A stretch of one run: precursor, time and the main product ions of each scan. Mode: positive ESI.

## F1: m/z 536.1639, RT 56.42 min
data = [(147.0654, 148), (149.0446, 425), (167.0552, 51), (221.0841, 122), (223.0633, 97), (281.0507, 1000), (299.0612, 641), (326.9654, 136), (341.0172, 140), (344.9758, 140), (359.0278, 104), (415.0360, 454)]

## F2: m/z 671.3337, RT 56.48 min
data = [(295.3157, 442), (297.3304, 290), (340.0500, 75), (341.1576, 70), (342.1380, 169), (652.2897, 41), (653.0534, 42), (654.3312, 1000), (654.9391, 32)]

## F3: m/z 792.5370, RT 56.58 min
data = [(183.9781, 372), (606.6609, 31), (607.6471, 85), (650.7779, 33), (651.6246, 1000), (732.6252, 160), (733.6154, 308)]

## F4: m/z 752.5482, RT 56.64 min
data = [(359.2701, 146), (360.2820, 263), (361.2984, 165), (363.3872, 34), (364.3059, 379), (365.3090, 467), (366.2892, 221), (387.3262, 99), (388.3171, 184), (389.3224, 120), (390.3288, 112), (391.3148, 74), (392.3266, 733), (393.3248, 1000), (394.3187, 546), (611.5933, 662), (693.5771, 78), (733.6590, 92), (734.6299, 444)]

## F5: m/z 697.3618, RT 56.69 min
data = [(280.3149, 125), (292.2459, 131), (305.2081, 76), (311.2717, 75), (323.3192, 73), (386.3402, 39), (413.1625, 39), (440.9530, 97), (451.2262, 77), (511.2616, 43), (529.2170, 53), (550.6064, 281), (551.7546, 283), (556.6024, 57), (557.5233, 42), (559.5815, 65), (565.7592, 64), (571.5514, 55), (572.6539, 421), (573.4900, 1000), (577.6494, 46), (585.5513, 67), (599.5922, 950), (602.4659, 71), (603.6774, 41), (623.3612, 58), (636.8077, 57), (639.5760, 111), (644.5284, 68), (653.5032, 47), (661.9470, 40), (665.4200, 52), (678.4691, 152), (679.5231, 546), (680.3609, 221), (681.0720, 46)]

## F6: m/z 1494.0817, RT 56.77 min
data = [(706.6705, 32), (732.7060, 457), (733.6737, 719), (734.6539, 854), (745.5152, 33), (746.7747, 69), (747.7028, 37), (748.6793, 155), (760.6794, 1000), (761.6631, 561), (762.7106, 323), (774.6507, 238), (775.7783, 75), (776.7484, 61), (786.7396, 50), (787.7863, 31), (832.5111, 33), (884.9028, 31), (902.0204, 37), (917.8311, 35), (943.7968, 92), (1435.2803, 149)]

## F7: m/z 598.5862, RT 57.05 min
data = [(143.0407, 40), (171.2172, 70), (197.1068, 44), (259.1614, 39), (265.2175, 40), (269.1594, 43), (281.2103, 114), (285.2942, 66), (286.3076, 45), (293.2323, 120), (294.3304, 254), (296.2419, 55), (299.3260, 134), (300.3192, 239), (324.3425, 41), (327.1871, 48), (426.4559, 246), (465.4097, 172), (482.5886, 39), (493.6625, 86), (496.5490, 46), (500.1441, 39), (522.3639, 61), (526.5963, 71), (535.4416, 81), (538.6827, 111), (540.5323, 488), (542.9019, 135), (545.4804, 71), (552.5104, 46), (553.5208, 112), (556.6392, 60), (562.8104, 83), (563.5662, 71), (580.5541, 1000), (581.4709, 622)]

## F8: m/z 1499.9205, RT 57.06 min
data = [(535.5684, 32), (599.5734, 41), (601.3715, 62), (606.3613, 107), (679.4563, 113), (706.6187, 29), (719.7864, 39), (730.6859, 58), (732.8113, 222), (734.4446, 121), (735.1097, 23), (740.6833, 163), (744.4624, 51), (746.7923, 35), (748.7135, 65), (756.6527, 68), (766.9054, 71), (768.7814, 266), (770.6041, 210), (782.8018, 303), (783.4879, 71), (796.6824, 47), (798.0775, 116), (979.9093, 70), (987.8301, 91), (1351.8933, 62), (1353.0931, 60), (1499.9121, 1000)]

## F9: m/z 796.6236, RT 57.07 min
data = [(184.0042, 964), (184.9818, 66), (613.6171, 94), (653.6783, 74), (654.6554, 282), (655.6371, 1000), (737.5428, 547)]

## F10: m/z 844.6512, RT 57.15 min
data = [(184.0915, 81), (659.6776, 1000), (661.6644, 32), (703.6968, 88), (784.7023, 63), (785.6965, 455), (786.7478, 235), (826.7983, 93)]

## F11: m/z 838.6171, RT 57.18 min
data = [(184.0059, 1000), (184.9981, 287), (185.9478, 105), (653.6113, 573), (715.2276, 37), (779.6861, 133), (791.7377, 62)]

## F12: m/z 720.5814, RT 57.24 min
data = [(184.0447, 1000), (185.0127, 193), (186.0344, 48), (479.4433, 53)]

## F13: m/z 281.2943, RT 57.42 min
data = [(114.1217, 5), (149.0912, 5), (163.1120, 5), (177.1763, 7), (198.2047, 7), (205.2190, 6), (246.3019, 11), (247.3105, 98), (263.2509, 12), (264.3015, 28), (265.2365, 161), (281.2918, 1000)]

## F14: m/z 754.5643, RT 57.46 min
data = [(267.2615, 37), (364.2754, 817), (365.2776, 1000), (366.2591, 457), (389.3024, 224), (390.3112, 473), (391.3134, 340), (613.5975, 137), (695.5401, 118), (711.5121, 45), (735.7036, 64), (736.6142, 303)]

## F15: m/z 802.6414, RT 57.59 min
data = [(183.9865, 1000), (184.9662, 216), (186.0597, 44), (385.2721, 90), (390.2913, 39), (413.2830, 36), (416.2666, 75), (418.2948, 281), (603.6230, 148), (617.7068, 62), (743.4552, 64), (744.6473, 426), (758.6821, 94), (759.5988, 105), (784.7355, 167)]

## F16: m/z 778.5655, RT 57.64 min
data = [(184.0750, 33), (385.2849, 193), (386.3032, 320), (387.2778, 178), (389.3506, 258), (390.3015, 710), (392.3190, 790), (393.2957, 1000), (394.2834, 397), (637.5861, 31), (759.6208, 124), (760.6192, 339)]

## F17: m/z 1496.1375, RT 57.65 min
data = [(124.9993, 82), (184.0731, 1000), (185.0768, 143), (261.9137, 31), (344.2844, 34), (497.1459, 35), (524.2614, 33), (703.0123, 35), (1023.5634, 32), (1044.9989, 40), (1399.7142, 31)]

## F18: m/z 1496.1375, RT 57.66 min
data = [(718.6080, 115), (720.7604, 708), (721.7007, 1000), (722.6534, 445), (733.8030, 38), (734.6248, 95), (735.7668, 45), (736.6945, 45), (748.7766, 38), (752.9352, 43), (760.8168, 32), (765.5574, 38), (774.6940, 493), (775.6444, 740), (776.6893, 368), (777.5574, 74), (788.5320, 152), (789.6732, 205), (790.7721, 95), (791.6393, 35), (804.7203, 33), (855.8037, 70), (861.6870, 35), (899.6064, 34), (905.6967, 41), (958.6743, 50), (959.8801, 32), (1122.7324, 85), (1124.3003, 287), (1135.6829, 61), (1136.3595, 147), (1137.1962, 203), (1164.9667, 35), (1227.1714, 43), (1436.3069, 73), (1437.3149, 87)]

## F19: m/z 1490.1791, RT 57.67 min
data = [(744.6576, 856), (745.6633, 1000), (746.6622, 392), (758.6924, 121), (759.6757, 165), (760.7289, 59), (927.7145, 57), (928.7190, 82), (1430.2131, 35), (1431.1957, 46)]

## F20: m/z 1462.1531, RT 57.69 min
data = [(718.6210, 894), (719.6173, 686), (732.6505, 146), (733.6285, 83), (744.6422, 1000), (745.6339, 756), (758.6343, 128), (759.6175, 114), (901.6823, 63), (902.7007, 56), (927.7706, 71), (928.7383, 67), (1404.2083, 90)]

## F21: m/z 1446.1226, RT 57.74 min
data = [(603.6008, 102), (702.7145, 33), (743.9479, 143), (744.6626, 1000)]

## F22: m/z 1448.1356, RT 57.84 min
data = [(604.7444, 31), (605.6298, 51), (744.6677, 331), (745.6985, 484), (746.6702, 1000), (968.9615, 45)]

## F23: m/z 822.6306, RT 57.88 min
data = [(183.9857, 1000), (184.9930, 102), (639.5985, 53), (763.6267, 295)]

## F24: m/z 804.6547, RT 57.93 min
data = [(184.0380, 59), (385.2793, 63), (386.4020, 87), (387.2983, 76), (418.3763, 222), (419.4092, 374), (420.3934, 212), (605.6844, 1000), (619.6808, 84), (635.7998, 47), (663.6873, 52), (745.6580, 168), (746.7306, 482), (786.7397, 135)]

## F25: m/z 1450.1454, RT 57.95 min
data = [(606.3278, 52), (705.6906, 38), (706.7559, 45), (718.7325, 86), (721.7295, 36), (722.5460, 31), (732.4630, 65), (744.8069, 40), (745.7203, 112), (746.7236, 639), (747.6188, 1000), (748.6991, 978), (770.6786, 38), (928.7968, 51), (929.7708, 40), (969.9980, 64), (970.8591, 35), (1405.0011, 73), (1431.2272, 43)]

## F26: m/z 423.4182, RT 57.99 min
data = [(349.4097, 137), (351.4243, 48), (369.4235, 1000)]

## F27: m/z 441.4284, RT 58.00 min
data = [(369.3723, 150), (423.4326, 1000)]

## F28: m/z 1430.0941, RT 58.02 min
data = [(339.3085, 204), (364.2730, 187), (390.3329, 381), (561.6831, 95), (587.6330, 132), (684.6558, 37), (702.6411, 607), (710.6295, 59), (727.7714, 80), (728.6594, 1000), (950.8424, 495)]

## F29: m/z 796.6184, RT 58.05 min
data = [(183.9943, 1000), (184.9814, 102), (527.4336, 44), (613.6606, 41), (655.6528, 129), (736.5675, 64), (737.6225, 253)]

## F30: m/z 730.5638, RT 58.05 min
data = [(184.0730, 203), (293.3030, 32), (339.2889, 636), (340.2922, 1000), (341.2950, 581), (390.2762, 99), (391.2796, 170), (392.2823, 98)]

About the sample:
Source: Homo sapiens
MS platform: LTQ Orbitrap Velos
Treatment: MERS-CoV delta4b mutant infection
Time: 24 hours
Method: lipidomics, positive mode
Material: Calu-3 2B4 cells
Title: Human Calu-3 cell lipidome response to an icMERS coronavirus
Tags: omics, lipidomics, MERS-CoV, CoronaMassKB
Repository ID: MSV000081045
